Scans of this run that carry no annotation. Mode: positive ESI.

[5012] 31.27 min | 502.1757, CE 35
"ProductMz","height"
"424.816","100"
"407.048","53"
"388.947","29"
"230.982","24"
"249.027","17"
"290.957","17"
"406.385","15"
"303.124","11"
"320.800","8"
"273.061","6"

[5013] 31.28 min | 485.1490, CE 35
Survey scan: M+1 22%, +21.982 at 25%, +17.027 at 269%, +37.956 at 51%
"ProductMz","height"
"309.143","100"
"447.844","53"
"467.330","51"
"281.226","40"
"280.143","37"
"441.265","35"
"466.202","23"
"379.125","20"
"203.098","18"
"476.183","12"

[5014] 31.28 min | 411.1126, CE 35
"ProductMz","height"
"393.082","100"
"213.101","64"
"376.065","54"
"231.103","39"
"185.028","33"
"214.084","31"
"392.385","29"
"122.996","27"
"374.956","25"
"373.930","21"

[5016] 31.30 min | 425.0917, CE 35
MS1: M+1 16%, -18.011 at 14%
"ProductMz","height"
"407.102","100"
"262.153","75"
"389.194","32"
"406.313","29"
"303.061","21"
"248.945","16"
"231.075","14"
"381.099","13"
"263.053","11"
"379.128","11"

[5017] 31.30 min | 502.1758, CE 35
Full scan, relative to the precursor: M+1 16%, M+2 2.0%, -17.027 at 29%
"ProductMz","height"
"424.972","100"
"407.021","60"
"389.045","34"
"231.000","26"
"290.992","20"
"248.912","18"
"424.276","14"
"406.354","13"
"302.974","11"
"320.820","7"

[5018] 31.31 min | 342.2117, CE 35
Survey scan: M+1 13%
"ProductMz","height"
"135.002","100"
"306.948","15"
"324.150","12"
"163.074","9"
"180.045","6"
"116.949","5"
"332.920","3"
"324.966","3"
"296.036","2"
"245.303","2"

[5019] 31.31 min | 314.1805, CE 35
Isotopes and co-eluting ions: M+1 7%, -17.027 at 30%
"ProductMz","height"
"135.002","100"
"296.265","34"
"297.041","15"
"193.035","7"
"285.878","4"

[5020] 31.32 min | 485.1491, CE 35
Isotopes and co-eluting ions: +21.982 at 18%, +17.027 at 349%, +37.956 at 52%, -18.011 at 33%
"ProductMz","height"
"309.203","100"
"281.141","62"
"447.924","49"
"441.273","43"
"467.370","39"
"280.090","30"
"203.117","26"
"466.196","22"
"468.547","17"
"347.328","15"

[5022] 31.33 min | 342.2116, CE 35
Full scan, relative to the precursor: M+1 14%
"ProductMz","height"
"135.011","100"
"306.960","15"
"162.905","13"
"324.259","11"
"179.997","9"
"116.978","6"
"325.129","5"
"253.749","3"
"296.261","3"
"333.341","2"

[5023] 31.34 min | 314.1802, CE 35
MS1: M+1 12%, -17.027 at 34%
"ProductMz","height"
"135.062","100"
"193.107","6"
"290.839","5"
"299.903","4"
"268.177","4"
"254.217","3"
"253.310","3"
"278.206","2"
"117.127","2"

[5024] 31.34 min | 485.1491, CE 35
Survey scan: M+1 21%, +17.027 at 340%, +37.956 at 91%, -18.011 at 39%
"ProductMz","height"
"309.165","100"
"447.804","48"
"441.269","24"
"281.092","23"
"466.317","21"
"280.103","16"
"467.448","13"
"369.246","13"
"450.331","12"
"322.174","11"

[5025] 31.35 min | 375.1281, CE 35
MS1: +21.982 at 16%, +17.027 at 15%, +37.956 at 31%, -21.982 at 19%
"ProductMz","height"
"357.143","100"
"331.234","77"
"244.083","27"
"356.143","27"
"329.106","23"
"315.213","22"
"213.166","17"
"313.153","16"
"225.987","14"
"227.109","12"

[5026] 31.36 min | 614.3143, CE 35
"ProductMz","height"
"596.230","100"
"460.275","44"
"597.462","40"
"604.764","38"
"570.429","34"
"577.489","27"
"550.339","27"
"523.855","25"
"481.698","24"
"438.331","22"

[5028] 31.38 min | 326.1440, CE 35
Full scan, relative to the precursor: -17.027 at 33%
"ProductMz","height"
"248.934","100"
"269.182","60"
"308.751","60"
"268.293","19"
"270.279","6"
"230.984","5"
"211.118","4"
"213.159","4"
"307.968","3"
"316.765","2"

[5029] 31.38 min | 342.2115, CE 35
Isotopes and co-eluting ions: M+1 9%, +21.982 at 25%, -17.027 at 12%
"ProductMz","height"
"134.985","100"
"324.295","23"
"162.842","14"
"307.117","11"
"314.388","10"
"325.018","9"
"180.015","6"
"117.087","6"
"245.128","5"
"296.247","4"

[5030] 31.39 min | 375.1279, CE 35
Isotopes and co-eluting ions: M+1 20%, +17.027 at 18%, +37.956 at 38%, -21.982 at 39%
"ProductMz","height"
"331.171","100"
"357.214","87"
"329.203","51"
"315.193","31"
"213.048","28"
"356.202","22"
"244.060","17"
"339.134","15"
"212.177","15"
"313.079","9"

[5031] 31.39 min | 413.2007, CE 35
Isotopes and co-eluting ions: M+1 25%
"ProductMz","height"
"281.076","100"
"395.311","60"
"394.465","21"
"367.008","16"
"251.217","15"
"403.799","11"
"377.247","11"
"294.966","10"
"315.205","10"
"325.245","8"

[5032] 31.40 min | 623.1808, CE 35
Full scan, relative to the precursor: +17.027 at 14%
"ProductMz","height"
"604.251","100"
"605.359","63"
"490.583","59"
"428.745","56"
"425.024","55"
"461.443","50"
"608.932","41"
"410.726","40"
"375.322","39"
"560.427","38"

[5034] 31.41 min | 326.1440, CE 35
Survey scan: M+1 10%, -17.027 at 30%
"ProductMz","height"
"248.928","100"
"308.940","47"
"269.234","28"
"308.170","11"
"268.156","6"
"270.256","4"
"231.034","4"
"211.011","3"
"213.232","2"
"266.039","2"

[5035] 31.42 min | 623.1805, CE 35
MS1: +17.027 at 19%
"ProductMz","height"
"428.949","100"
"490.332","62"
"526.269","52"
"604.752","48"
"407.262","44"
"587.318","41"
"586.381","36"
"406.383","35"
"393.142","32"
"399.361","28"

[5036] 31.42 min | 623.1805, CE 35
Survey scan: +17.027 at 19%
"ProductMz","height"
"462.197","100"
"300.121","82"
"211.116","11"
"606.245","8"
"588.186","5"
"605.409","3"
"608.509","3"
"600.855","2"
"561.049","2"

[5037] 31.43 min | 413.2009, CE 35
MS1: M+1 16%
"ProductMz","height"
"281.141","100"
"395.288","68"
"404.284","31"
"251.131","26"
"301.127","17"
"298.170","16"
"367.025","12"
"403.474","9"
"383.038","8"
"216.018","8"

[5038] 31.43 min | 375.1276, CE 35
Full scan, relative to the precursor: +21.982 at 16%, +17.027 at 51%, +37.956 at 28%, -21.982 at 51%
"ProductMz","height"
"331.221","100"
"357.128","56"
"356.294","37"
"329.231","25"
"315.042","17"
"366.015","13"
"285.104","11"
"289.280","11"
"227.153","11"
"358.266","10"

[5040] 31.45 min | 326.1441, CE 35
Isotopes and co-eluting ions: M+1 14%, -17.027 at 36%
"ProductMz","height"
"248.888","100"
"308.897","52"
"269.178","27"
"308.205","7"
"268.141","6"
"231.064","4"
"270.312","3"
"211.076","3"

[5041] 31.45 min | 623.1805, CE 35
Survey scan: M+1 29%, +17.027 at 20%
"ProductMz","height"
"521.679","100"
"605.471","80"
"604.504","74"
"428.834","71"
"587.854","61"
"580.484","60"
"586.930","53"
"424.707","48"
"543.641","48"
"546.873","45"

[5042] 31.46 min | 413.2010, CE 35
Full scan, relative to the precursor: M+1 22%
"ProductMz","height"
"281.203","100"
"395.335","60"
"403.826","22"
"251.222","16"
"394.436","13"
"367.142","13"
"284.081","11"
"301.081","10"
"390.919","9"
"298.294","8"

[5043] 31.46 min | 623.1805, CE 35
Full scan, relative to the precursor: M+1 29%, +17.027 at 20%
"ProductMz","height"
"300.041","100"
"462.132","90"
"211.070","12"
"606.284","6"
"411.317","4"
"444.326","4"
"615.117","3"
"579.823","2"
"282.724","2"
"588.329","2"

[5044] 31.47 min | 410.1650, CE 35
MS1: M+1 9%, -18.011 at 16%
"ProductMz","height"
"212.930","100"
"374.920","59"
"123.051","44"
"392.280","27"
"258.904","19"
"281.035","18"
"294.818","13"
"280.099","11"
"363.994","10"
"185.084","10"

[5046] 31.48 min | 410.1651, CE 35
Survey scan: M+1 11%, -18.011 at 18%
"ProductMz","height"
"213.015","100"
"123.059","43"
"375.145","40"
"392.321","32"
"280.186","20"
"281.168","19"
"259.109","15"
"364.163","12"
"185.124","12"
"374.252","10"

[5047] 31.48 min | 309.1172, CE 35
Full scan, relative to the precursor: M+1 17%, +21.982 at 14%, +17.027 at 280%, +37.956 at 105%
"ProductMz","height"
"291.088","100"
"263.016","44"
"248.990","29"
"147.042","22"
"273.100","17"
"180.132","16"
"299.889","13"
"178.996","13"
"290.268","13"
"203.150","12"

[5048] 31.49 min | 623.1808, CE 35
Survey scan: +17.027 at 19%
"ProductMz","height"
"462.071","100"
"300.113","99"
"211.063","10"
"606.346","7"
"593.900","4"
"605.257","3"
"429.189","3"
"444.216","2"
"428.395","2"
"255.003","2"

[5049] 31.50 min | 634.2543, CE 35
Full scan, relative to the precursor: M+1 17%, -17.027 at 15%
"ProductMz","height"
"587.745","100"
"245.042","10"
"616.427","4"
"588.671","4"
"502.395","4"
"472.057","2"
"356.355","2"

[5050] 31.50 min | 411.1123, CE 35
"ProductMz","height"
"393.071","100"
"212.996","93"
"392.099","64"
"214.026","63"
"184.997","45"
"123.001","43"
"281.067","41"
"376.085","36"
"375.258","26"
"231.023","26"

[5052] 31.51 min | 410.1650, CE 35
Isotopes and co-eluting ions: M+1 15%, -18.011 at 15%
"ProductMz","height"
"212.972","100"
"122.929","39"
"375.208","37"
"280.058","20"
"392.289","18"
"281.207","15"
"279.170","14"
"294.976","12"
"194.967","10"
"185.158","10"

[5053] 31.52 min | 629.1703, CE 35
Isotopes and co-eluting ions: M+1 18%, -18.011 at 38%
"ProductMz","height"
"611.276","100"
"593.243","71"
"483.286","53"
"610.477","24"
"280.277","15"
"466.231","10"
"491.216","9"
"390.187","6"
"417.298","6"
"575.163","5"

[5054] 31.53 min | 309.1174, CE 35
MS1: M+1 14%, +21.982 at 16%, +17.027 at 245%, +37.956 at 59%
"ProductMz","height"
"291.213","100"
"263.181","40"
"290.350","28"
"249.008","23"
"146.967","23"
"299.994","16"
"292.010","15"
"281.105","14"
"273.157","14"
"180.021","12"

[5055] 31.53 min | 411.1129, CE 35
"ProductMz","height"
"212.987","100"
"393.210","46"
"392.302","46"
"375.165","43"
"122.970","42"
"281.223","28"
"214.033","25"
"185.090","24"
"294.999","23"
"203.046","21"

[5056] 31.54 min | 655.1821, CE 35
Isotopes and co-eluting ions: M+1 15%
"ProductMz","height"
"637.316","100"
"629.900","70"
"638.275","52"
"607.134","45"
"636.307","44"
"492.455","43"
"608.200","42"
"590.267","34"
"521.470","29"
"474.038","29"

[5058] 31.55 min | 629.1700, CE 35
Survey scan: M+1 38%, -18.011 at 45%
"ProductMz","height"
"593.308","100"
"611.227","95"
"483.326","43"
"610.431","40"
"280.029","27"
"575.254","20"
"529.952","12"
"494.825","11"
"592.707","11"
"449.910","11"

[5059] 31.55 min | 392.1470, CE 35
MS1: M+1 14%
"ProductMz","height"
"245.093","100"
"263.033","17"
"317.150","6"
"374.230","4"
"149.039","3"

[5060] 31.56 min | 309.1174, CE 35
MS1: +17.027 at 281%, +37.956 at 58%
"ProductMz","height"
"291.152","100"
"248.807","56"
"263.067","39"
"180.124","24"
"178.864","22"
"273.179","17"
"252.230","15"
"267.244","14"
"300.011","13"
"262.219","13"

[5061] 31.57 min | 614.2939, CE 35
"ProductMz","height"
"596.327","100"
"595.458","34"
"460.145","21"
"547.432","13"
"592.298","13"
"587.623","10"
"576.559","9"
"452.430","9"
"578.037","9"
"578.684","9"

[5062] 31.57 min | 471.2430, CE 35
"ProductMz","height"
"339.041","100"
"177.041","40"
"453.314","31"
"309.034","22"
"425.039","13"
"141.088","13"
"159.026","12"
"427.318","11"
"462.297","9"
"433.851","7"

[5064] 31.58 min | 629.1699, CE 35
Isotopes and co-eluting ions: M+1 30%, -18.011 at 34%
"ProductMz","height"
"611.330","100"
"593.158","77"
"483.132","42"
"280.069","18"
"610.355","16"
"491.397","12"
"525.299","11"
"575.205","7"
"465.116","7"
"466.362","6"

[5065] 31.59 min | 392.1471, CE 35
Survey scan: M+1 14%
"ProductMz","height"
"245.068","100"
"263.087","18"
"317.185","5"
"374.232","3"
"149.035","2"

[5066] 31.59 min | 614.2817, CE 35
"ProductMz","height"
"596.306","100"
"595.297","97"
"578.400","46"
"536.312","41"
"460.303","29"
"445.503","23"
"466.311","20"
"561.132","20"
"450.240","16"
"548.146","16"

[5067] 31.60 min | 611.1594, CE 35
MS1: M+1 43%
"ProductMz","height"
"593.148","100"
"473.189","37"
"575.326","26"
"545.227","14"
"527.188","13"
"491.172","12"
"557.148","7"
"515.259","6"
"539.145","6"
"497.231","6"

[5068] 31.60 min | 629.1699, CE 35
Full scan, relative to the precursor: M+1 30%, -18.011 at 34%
"ProductMz","height"
"483.282","100"
"611.249","64"
"612.284","62"
"593.175","61"
"594.252","29"
"280.192","20"
"484.144","16"
"525.162","13"
"575.332","13"
"597.787","12"

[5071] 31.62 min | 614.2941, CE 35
"ProductMz","height"
"596.332","100"
"595.376","30"
"477.958","15"
"527.135","14"
"579.365","13"
"439.925","12"
"485.366","12"
"600.798","11"
"513.395","10"
"397.810","10"

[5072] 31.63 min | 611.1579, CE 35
"ProductMz","height"
"593.158","100"
"473.158","35"
"575.277","31"
"491.254","13"
"527.235","13"
"545.139","12"
"557.183","8"
"539.269","6"
"515.168","4"
"497.192","4"

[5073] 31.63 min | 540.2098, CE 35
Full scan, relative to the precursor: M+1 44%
"ProductMz","height"
"274.113","100"
"522.214","83"
"256.166","58"
"292.138","15"
"504.294","8"
"377.201","6"
"166.938","4"
"503.545","4"
"481.997","3"
"527.801","3"

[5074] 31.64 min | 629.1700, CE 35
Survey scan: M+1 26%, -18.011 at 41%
"ProductMz","height"
"483.242","100"
"611.137","78"
"593.211","57"
"612.155","52"
"280.126","40"
"484.236","24"
"594.451","22"
"465.049","13"
"575.339","12"
"322.340","12"

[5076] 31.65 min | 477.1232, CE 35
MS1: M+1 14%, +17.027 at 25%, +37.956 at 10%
"ProductMz","height"
"229.075","100"
"459.157","60"
"458.380","39"
"306.218","29"
"329.172","14"
"441.072","12"
"415.220","12"
"325.197","10"
"433.173","10"
"192.997","9"

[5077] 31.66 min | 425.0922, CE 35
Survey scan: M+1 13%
"ProductMz","height"
"407.258","100"
"389.032","47"
"216.911","41"
"415.453","30"
"249.037","27"
"413.046","21"
"262.137","21"
"277.191","21"
"263.002","20"
"231.039","19"

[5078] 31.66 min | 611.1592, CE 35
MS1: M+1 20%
"ProductMz","height"
"593.231","100"
"473.217","32"
"575.295","30"
"527.240","16"
"545.124","14"
"557.289","12"
"491.156","11"
"515.297","6"
"539.188","6"
"497.258","4"

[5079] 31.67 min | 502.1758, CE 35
"ProductMz","height"
"424.975","100"
"407.055","78"
"230.908","30"
"340.263","28"
"389.168","24"
"339.179","24"
"484.185","18"
"424.328","17"
"249.082","17"
"388.474","16"

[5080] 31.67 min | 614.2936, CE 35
"ProductMz","height"
"596.063","100"
"482.328","46"
"452.258","45"
"578.509","26"
"596.855","17"
"511.736","17"
"406.147","16"
"480.695","15"
"567.787","14"
"508.192","14"

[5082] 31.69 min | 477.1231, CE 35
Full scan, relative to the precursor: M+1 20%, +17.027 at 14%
"ProductMz","height"
"229.091","100"
"459.164","56"
"458.226","51"
"306.257","26"
"329.208","26"
"328.287","17"
"327.122","13"
"433.257","12"
"193.052","11"
"415.271","9"

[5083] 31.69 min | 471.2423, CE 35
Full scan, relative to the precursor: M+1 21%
"ProductMz","height"
"339.072","100"
"177.017","24"
"453.082","17"
"309.148","14"
"159.103","10"
"425.173","10"
"426.936","7"
"141.022","6"
"459.354","6"
"450.872","6"

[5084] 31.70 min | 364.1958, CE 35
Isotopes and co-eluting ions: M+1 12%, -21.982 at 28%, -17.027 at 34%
"ProductMz","height"
"167.031","100"
"185.140","75"
"346.125","53"
"131.100","43"
"345.153","28"
"201.107","28"
"139.040","27"
"347.163","18"
"354.838","18"
"202.129","14"

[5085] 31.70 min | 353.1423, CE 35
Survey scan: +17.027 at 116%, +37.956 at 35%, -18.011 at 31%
"ProductMz","height"
"335.076","100"
"336.119","13"
"317.134","6"
"249.008","4"
"182.053","3"
"163.987","3"
"230.944","2"

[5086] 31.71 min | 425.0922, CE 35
"ProductMz","height"
"407.180","100"
"406.437","85"
"277.142","33"
"216.923","29"
"381.153","25"
"388.323","20"
"159.068","20"
"303.098","15"
"263.126","14"
"408.304","13"

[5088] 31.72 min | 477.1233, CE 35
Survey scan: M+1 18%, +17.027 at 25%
"ProductMz","height"
"229.044","100"
"459.187","46"
"458.272","31"
"306.184","25"
"329.197","22"
"328.323","13"
"193.048","12"
"345.295","9"
"441.280","9"
"397.186","6"

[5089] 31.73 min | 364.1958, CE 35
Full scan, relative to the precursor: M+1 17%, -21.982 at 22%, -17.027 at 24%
"ProductMz","height"
"166.999","100"
"185.074","56"
"346.107","30"
"139.025","20"
"201.015","20"
"120.986","19"
"346.955","18"
"131.102","17"
"345.147","15"
"202.076","10"

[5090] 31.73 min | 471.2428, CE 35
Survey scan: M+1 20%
"ProductMz","height"
"339.132","100"
"177.084","35"
"425.245","14"
"427.263","11"
"309.223","10"
"453.191","9"
"461.799","9"
"321.131","6"
"159.018","6"
"141.041","5"

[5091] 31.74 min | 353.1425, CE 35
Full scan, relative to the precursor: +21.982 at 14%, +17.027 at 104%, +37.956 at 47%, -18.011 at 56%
"ProductMz","height"
"335.087","100"
"336.134","11"
"317.175","6"
"182.104","4"
"248.959","3"

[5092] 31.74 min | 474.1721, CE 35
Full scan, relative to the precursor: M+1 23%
"ProductMz","height"
"327.162","100"
"345.132","26"
"456.229","16"
"429.374","5"
"455.521","3"

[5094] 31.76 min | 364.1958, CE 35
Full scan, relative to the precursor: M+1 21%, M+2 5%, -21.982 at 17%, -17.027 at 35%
"ProductMz","height"
"167.022","100"
"185.081","87"
"139.109","33"
"346.156","32"
"347.115","20"
"121.069","19"
"345.161","15"
"201.114","14"
"149.061","12"
"130.979","9"

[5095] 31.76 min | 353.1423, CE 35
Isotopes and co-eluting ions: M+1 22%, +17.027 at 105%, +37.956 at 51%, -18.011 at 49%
"ProductMz","height"
"335.090","100"
"336.214","11"
"317.134","7"
"249.124","4"
"182.079","4"
"191.117","3"
"309.161","2"

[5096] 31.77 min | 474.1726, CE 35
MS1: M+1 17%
"ProductMz","height"
"327.187","100"
"345.168","26"
"456.131","19"
"429.278","5"
"430.295","3"

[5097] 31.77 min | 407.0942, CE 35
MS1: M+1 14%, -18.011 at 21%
"ProductMz","height"
"363.143","100"
"389.233","4"
"321.196","3"
"318.107","2"

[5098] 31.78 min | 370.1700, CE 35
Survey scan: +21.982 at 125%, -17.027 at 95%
"ProductMz","height"
"335.113","100"
"352.877","67"
"352.172","33"
"351.166","25"
"207.130","23"
"191.067","14"
"307.012","13"
"341.252","13"
"208.186","6"
"185.020","6"

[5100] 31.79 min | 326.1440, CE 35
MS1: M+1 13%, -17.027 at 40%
"ProductMz","height"
"248.880","100"
"308.849","44"
"269.155","36"
"308.208","17"
"268.132","8"
"270.203","4"
"231.067","3"
"291.031","3"
"205.152","2"
"266.000","2"

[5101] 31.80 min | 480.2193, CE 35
"ProductMz","height"
"395.142","100"
"377.255","53"
"248.141","10"
"333.228","5"
"462.006","2"

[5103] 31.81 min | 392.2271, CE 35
"ProductMz","height"
"245.096","100"
"263.028","18"
"348.292","18"
"347.172","10"
"167.084","5"
"317.139","5"
"374.211","5"
"148.922","3"

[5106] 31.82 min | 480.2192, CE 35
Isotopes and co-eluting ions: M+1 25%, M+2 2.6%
"ProductMz","height"
"395.152","100"
"377.287","55"
"248.140","11"
"333.193","4"

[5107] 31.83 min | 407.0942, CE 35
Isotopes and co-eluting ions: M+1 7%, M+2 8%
"ProductMz","height"
"363.199","100"
"321.208","3"
"389.225","2"

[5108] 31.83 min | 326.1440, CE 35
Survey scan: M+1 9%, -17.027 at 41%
"ProductMz","height"
"248.872","100"
"308.753","58"
"269.177","50"
"268.219","15"
"307.959","10"
"270.276","7"
"231.044","4"
"266.151","3"
"205.090","3"

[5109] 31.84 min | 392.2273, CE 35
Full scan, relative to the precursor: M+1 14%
"ProductMz","height"
"245.095","100"
"347.154","23"
"348.188","17"
"263.045","17"
"317.133","6"
"166.981","6"
"374.234","4"
"148.997","2"

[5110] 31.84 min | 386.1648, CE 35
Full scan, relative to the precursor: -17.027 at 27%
"ProductMz","height"
"350.855","100"
"333.101","47"
"231.075","43"
"213.001","16"
"121.034","13"
"368.351","7"
"229.096","5"
"332.370","5"
"368.992","5"
"340.896","3"

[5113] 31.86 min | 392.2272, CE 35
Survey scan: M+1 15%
"ProductMz","height"
"245.116","100"
"347.151","22"
"263.046","19"
"348.205","17"
"317.214","7"
"167.100","5"
"374.211","4"
"148.928","3"

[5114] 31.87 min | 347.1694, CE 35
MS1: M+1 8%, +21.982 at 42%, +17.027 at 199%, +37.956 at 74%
"ProductMz","height"
"329.258","100"
"185.167","46"
"305.287","39"
"311.168","33"
"287.151","30"
"139.068","30"
"157.069","21"
"167.021","18"
"328.226","18"
"127.034","6"

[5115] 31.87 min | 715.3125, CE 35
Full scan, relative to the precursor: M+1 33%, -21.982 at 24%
"ProductMz","height"
"369.368","100"
"696.971","31"
"680.706","15"
"552.139","13"
"566.979","11"
"627.148","11"
"586.092","10"
"538.249","10"
"652.104","9"
"602.811","8"

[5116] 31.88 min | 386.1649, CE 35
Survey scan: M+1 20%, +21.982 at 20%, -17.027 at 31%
"ProductMz","height"
"350.835","100"
"332.935","57"
"231.076","48"
"213.081","21"
"121.069","13"
"229.082","9"
"368.167","9"
"369.120","8"
"315.129","5"
"265.030","2"

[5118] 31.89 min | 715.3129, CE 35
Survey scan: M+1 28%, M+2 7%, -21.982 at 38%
"ProductMz","height"
"369.244","100"
"697.545","23"
"685.523","18"
"405.195","8"
"483.495","8"
"539.333","8"
"552.309","7"
"671.322","7"
"577.645","6"
"622.071","6"

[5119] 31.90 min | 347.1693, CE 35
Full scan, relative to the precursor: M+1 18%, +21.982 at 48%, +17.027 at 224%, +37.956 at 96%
"ProductMz","height"
"329.232","100"
"184.995","62"
"305.211","46"
"287.141","38"
"139.082","37"
"311.058","36"
"167.052","21"
"157.036","13"
"317.184","12"
"328.175","12"

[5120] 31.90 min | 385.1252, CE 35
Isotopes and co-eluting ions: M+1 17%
"ProductMz","height"
"367.164","100"
"341.152","63"
"223.172","47"
"366.242","42"
"294.995","39"
"339.103","35"
"204.995","20"
"259.084","19"
"357.277","18"
"368.038","18"

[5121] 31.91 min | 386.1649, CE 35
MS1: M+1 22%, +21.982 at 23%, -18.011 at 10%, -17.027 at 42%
"ProductMz","height"
"350.921","100"
"231.076","61"
"333.199","43"
"213.081","24"
"120.983","19"
"350.297","18"
"368.980","11"
"367.953","8"
"229.162","8"
"340.739","6"

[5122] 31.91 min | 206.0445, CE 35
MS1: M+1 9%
"ProductMz","height"
"187.916","100"

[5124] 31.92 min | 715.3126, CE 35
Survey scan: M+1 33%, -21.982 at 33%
"ProductMz","height"
"369.155","100"
"679.447","13"
"682.647","11"
"667.685","10"
"697.627","9"
"681.330","9"
"520.463","5"
"671.372","5"
"436.407","5"
"454.440","4"

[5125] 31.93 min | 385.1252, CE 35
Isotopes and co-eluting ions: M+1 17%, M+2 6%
"ProductMz","height"
"367.165","100"
"223.117","90"
"341.132","85"
"366.273","40"
"367.914","24"
"259.069","18"
"289.051","18"
"357.405","16"
"222.153","14"
"349.090","14"

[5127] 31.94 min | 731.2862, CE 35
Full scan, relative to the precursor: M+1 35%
"ProductMz","height"
"374.214","100"
"712.324","80"
"713.498","75"
"696.481","54"
"375.112","44"
"419.128","38"
"518.263","38"
"652.025","37"
"555.171","32"
"631.955","30"

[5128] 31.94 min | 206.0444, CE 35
"ProductMz","height"
"187.978","100"
"160.037","2"

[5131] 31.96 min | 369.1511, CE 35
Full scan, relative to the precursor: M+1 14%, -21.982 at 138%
"ProductMz","height"
"207.139","100"
"341.266","46"
"351.184","34"
"185.132","22"
"203.108","11"
"352.243","11"
"206.046","10"
"161.028","9"
"333.236","9"
"189.087","7"

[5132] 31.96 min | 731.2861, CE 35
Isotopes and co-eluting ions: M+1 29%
"ProductMz","height"
"712.756","100"
"374.187","34"
"419.341","33"
"671.282","26"
"554.540","24"
"721.531","17"
"696.237","17"
"532.482","17"
"502.346","16"
"393.419","15"

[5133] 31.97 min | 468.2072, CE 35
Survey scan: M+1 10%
"ProductMz","height"
"432.738","100"
"414.761","98"
"397.190","87"
"396.408","72"
"450.250","53"
"347.143","50"
"167.038","39"
"329.031","26"
"459.028","25"
"231.062","23"

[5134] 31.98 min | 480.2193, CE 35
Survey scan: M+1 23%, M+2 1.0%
"ProductMz","height"
"395.187","100"
"377.287","41"
"396.200","29"
"378.387","18"
"248.143","8"
"333.199","4"
"249.220","3"

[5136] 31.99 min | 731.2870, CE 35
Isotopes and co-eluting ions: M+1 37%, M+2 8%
"ProductMz","height"
"712.410","100"
"419.391","95"
"688.312","80"
"269.273","75"
"713.284","65"
"660.465","62"
"374.322","61"
"677.350","61"
"627.527","54"
"465.383","53"

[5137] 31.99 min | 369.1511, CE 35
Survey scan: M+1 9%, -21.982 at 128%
"ProductMz","height"
"207.106","100"
"341.288","34"
"351.102","27"
"203.048","15"
"352.215","15"
"206.003","14"
"185.114","13"
"350.192","12"
"161.148","8"
"359.925","5"

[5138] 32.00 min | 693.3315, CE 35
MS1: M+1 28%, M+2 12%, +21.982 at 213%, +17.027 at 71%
"ProductMz","height"
"657.455","100"
"675.348","87"
"627.077","70"
"598.848","53"
"645.816","50"
"517.611","43"
"560.687","41"
"681.323","40"
"282.285","38"
"321.289","35"

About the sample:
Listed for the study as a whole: Petroselinum crispum, blank sample
Instrument: LTQ-FT (Thermo Fisher Scientific)
Sample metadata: cultivar: Paramount; treatment: cultivation shelf grown; tissue: shoot
Dataset: LC-MS analysis of parsley
